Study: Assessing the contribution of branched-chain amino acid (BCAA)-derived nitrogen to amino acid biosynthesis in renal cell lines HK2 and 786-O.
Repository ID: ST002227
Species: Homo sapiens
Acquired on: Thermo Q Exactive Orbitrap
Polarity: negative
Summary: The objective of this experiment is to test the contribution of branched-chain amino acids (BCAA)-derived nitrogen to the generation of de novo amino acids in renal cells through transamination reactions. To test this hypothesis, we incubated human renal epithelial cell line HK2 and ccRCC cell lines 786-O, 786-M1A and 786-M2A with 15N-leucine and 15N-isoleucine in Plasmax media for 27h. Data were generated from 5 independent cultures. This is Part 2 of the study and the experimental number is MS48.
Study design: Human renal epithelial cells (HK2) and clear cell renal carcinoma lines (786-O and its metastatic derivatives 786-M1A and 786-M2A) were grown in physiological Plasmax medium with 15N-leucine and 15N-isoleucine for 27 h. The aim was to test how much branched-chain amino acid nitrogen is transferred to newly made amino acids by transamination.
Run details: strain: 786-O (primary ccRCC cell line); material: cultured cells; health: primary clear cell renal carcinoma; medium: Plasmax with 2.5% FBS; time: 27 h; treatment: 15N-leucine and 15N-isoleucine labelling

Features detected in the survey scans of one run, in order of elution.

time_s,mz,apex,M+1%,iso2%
154,281.248,4.0e5,22,-
154,174.059,2.1e5,-,-
154,203.868,1.6e5,-,-
154,500.277,1.4e5,-,-
154,256.236,1.3e5,-,-
154,205.866,1.3e5,-,-
154,262.144,1.1e5,-,-
154,177.091,9.9e4,-,-
154,524.277,8.3e4,-,-
154,301.071,7.7e4,-,-
154,325.183,6.8e4,-,-
154,337.905,6.2e4,-,-
154,151.076,5.4e4,-,-
154,165.091,5.2e4,-,-
154,200.173,5.1e4,-,-
154,320.895,5.0e4,-,-
155,154.087,5.3e5,-,-
155,116.934,5.0e5,-,-
155,212.834,4.4e5,-,-
155,260.128,2.1e5,-,-
155,129.019,2.0e5,-,-
155,231.080,1.9e5,-,-
155,227.201,1.6e5,-,-
155,130.931,1.5e5,-,-
155,478.293,1.4e5,-,-
155,152.071,1.3e5,-,-
155,436.282,1.0e5,-,-
155,397.197,8.3e4,-,-
155,480.309,7.9e4,-,-
155,103.076,5.3e4,-,-
156,196.866,5.0e5,-,-
156,194.868,4.5e5,-,-
156,125.900,3.8e5,-,-
156,135.970,2.8e5,-,-
156,216.830,2.0e5,-,-
156,132.868,1.8e5,-,-
156,198.864,1.8e5,-,-
156,556.324,1.4e5,-,-
156,238.108,1.3e5,-,-
158,217.064,7.3e5,-,-
158,153.071,7.2e5,-,-
158,129.092,7.0e5,-,-
158,103.040,6.9e5,-,-
158,267.064,6.8e5,-,-
158,146.028,5.7e5,-,-
158,203.049,5.5e5,-,-
158,138.086,5.4e5,-,-
158,85.029,5.1e5,-,-
158,411.135,3.6e5,-,-
158,126.060,3.3e5,-,-
158,181.070,3.2e5,-,-
158,448.363,2.9e5,-,-
158,388.146,2.8e5,-,-
158,117.055,2.5e5,-,-
158,183.283,2.3e5,-,-
158,240.103,2.3e5,-,-
158,136.070,2.3e5,-,-
158,246.077,1.8e5,-,-
158,263.007,1.7e5,-,-
158,157.050,1.6e5,-,-
158,143.034,8.3e4,-,-
159,194.048,5.2e5,-,-
159,245.056,4.0e5,-,-
159,170.082,1.8e5,-,-
159,433.117,1.7e5,-,-
159,137.035,1.6e5,-,-
159,156.066,1.2e5,-,-
159,189.076,7.1e4,-,-
159,142.051,6.3e4,-,-
159,124.001,6.1e4,-,-
160,311.028,2.1e5,-,-
160,183.061,1.9e5,-,-
160,192.033,1.6e5,-,-
160,378.240,1.2e5,-,-
160,416.992,1.2e5,-,-
160,289.046,6.5e4,-,-
161,90.971,2.5e5,-,-
161,435.024,2.4e5,-,-
161,351.020,1.6e5,-,-
161,141.923,1.5e5,-,-
161,162.023,1.1e5,-,-
161,356.040,5.9e4,-,-
161,282.978,4.7e4,-,-
163,88.040,8.7e4,-,-
163,94.993,8.7e4,-,-
163,251.779,6.5e4,-,-
163,145.050,6.2e4,-,-
163,143.915,6.1e4,-,-
163,187.060,4.9e4,-,-
164,156.942,7.6e4,-,-
164,195.033,6.8e4,-,-
165,146.965,3.5e5,-,-
165,139.023,5.4e4,-,-
165,128.942,5.0e4,-,-
166,105.936,7.0e5,-,-
166,107.934,3.2e5,-,-
166,80.917,1.6e5,-,-
166,166.051,8.1e4,-,-
166,172.142,6.3e4,-,-
166,166.040,4.7e4,-,-
168,80.012,1.7e5,-,-
168,219.207,5.8e4,-,-
168,427.288,5.2e4,-,-
169,87.008,5.1e5,-,-
169,221.149,9.9e4,-,-
169,218.069,9.3e4,-,-
170,125.900,2.4e5,-,-
170,219.100,1.2e5,-,-
170,346.049,1.2e5,-,-
170,424.174,5.5e4,-,-
172,129.092,6.1e5,-,-
172,89.024,4.7e5,-,-
172,303.080,2.6e5,11,-
172,426.285,1.7e5,-,-
172,368.031,1.2e5,-,-
172,207.829,9.7e4,-,-
172,133.087,7.6e4,-,-
172,294.764,5.0e4,-,-
173,392.068,6.2e5,14,6
173,240.085,5.4e5,13,-
173,322.076,2.9e5,11,-
173,298.029,2.5e5,12,110
173,146.082,2.4e5,-,-
173,132.012,1.9e5,-,-
173,88.040,1.9e5,-,-
173,189.033,1.7e5,-,-
173,262.066,1.7e5,-,-
173,318.028,8.7e4,-,-
173,470.045,8.2e4,-,-
173,321.080,6.7e4,-,-
173,452.013,6.7e4,-,-
173,247.783,5.5e4,-,-
173,155.046,5.4e4,-,-
174,459.195,1.1e5,-,-
174,254.079,5.5e4,-,-
175,138.019,5.3e5,-,-
175,84.009,3.9e5,-,-
175,218.069,9.8e4,-,-
175,180.033,6.1e4,-,-
177,218.112,1.5e5,-,-
177,110.975,1.4e5,-,-
177,244.099,6.5e4,-,-
178,116.928,5.1e5,-,-
178,130.051,2.6e5,-,-
178,223.798,6.4e4,-,-
178,218.139,6.0e4,-,-
179,125.900,2.4e5,-,-
179,219.140,4.6e4,-,-
181,148.007,8.0e4,-,-
181,144.030,7.0e4,-,-
182,96.977,2.1e5,-,-
183,166.017,4.0e5,-,-
183,95.980,3.0e5,-,-
185,243.080,2.2e5,12,-
185,190.072,1.0e5,-,-
187,115.040,1.7e5,-,-
187,84.951,1.0e5,-,-
187,266.740,4.6e4,-,-
188,134.047,2.7e5,-,-
188,216.087,2.2e5,12,-
188,167.931,1.2e5,-,-
188,169.928,5.3e4,-,-
188,310.877,5.2e4,-,-
190,82.954,2.6e5,-,-
190,334.896,2.5e5,-,-
190,125.900,2.4e5,-,-
190,90.027,1.4e5,-,-
190,94.993,7.5e4,-,-
190,377.982,5.6e4,-,-
190,329.084,5.5e4,-,-
190,256.919,5.3e4,-,-
191,128.035,4.5e5,-,-
191,196.028,6.6e4,-,-
191,149.060,6.3e4,-,-
191,262.907,6.1e4,-,-
193,197.031,5.9e5,7,-
193,116.928,5.2e5,-,-
193,162.960,3.1e5,-,-
194,160.061,6.4e5,7,-
194,400.867,1.5e5,-,-
194,206.046,7.6e4,-,-
194,268.924,7.3e4,-,-
194,114.901,5.6e4,-,-
195,228.931,4.1e5,-,-
195,184.967,2.0e5,-,-
195,294.903,1.9e5,-,-
195,142.050,5.2e4,-,-
196,128.035,6.2e5,-,-
196,116.928,4.9e5,-,-
196,95.980,2.8e5,-,-
196,115.040,1.9e5,-,-
196,343.072,4.8e4,-,-
198,103.999,4.8e5,-,-
198,181.050,1.2e5,-,-
198,94.030,7.0e4,-,-
198,292.891,4.8e4,-,-
199,125.900,2.7e5,-,-
199,187.041,1.7e5,-,-
199,129.019,1.0e5,-,-
201,129.092,6.1e5,-,-
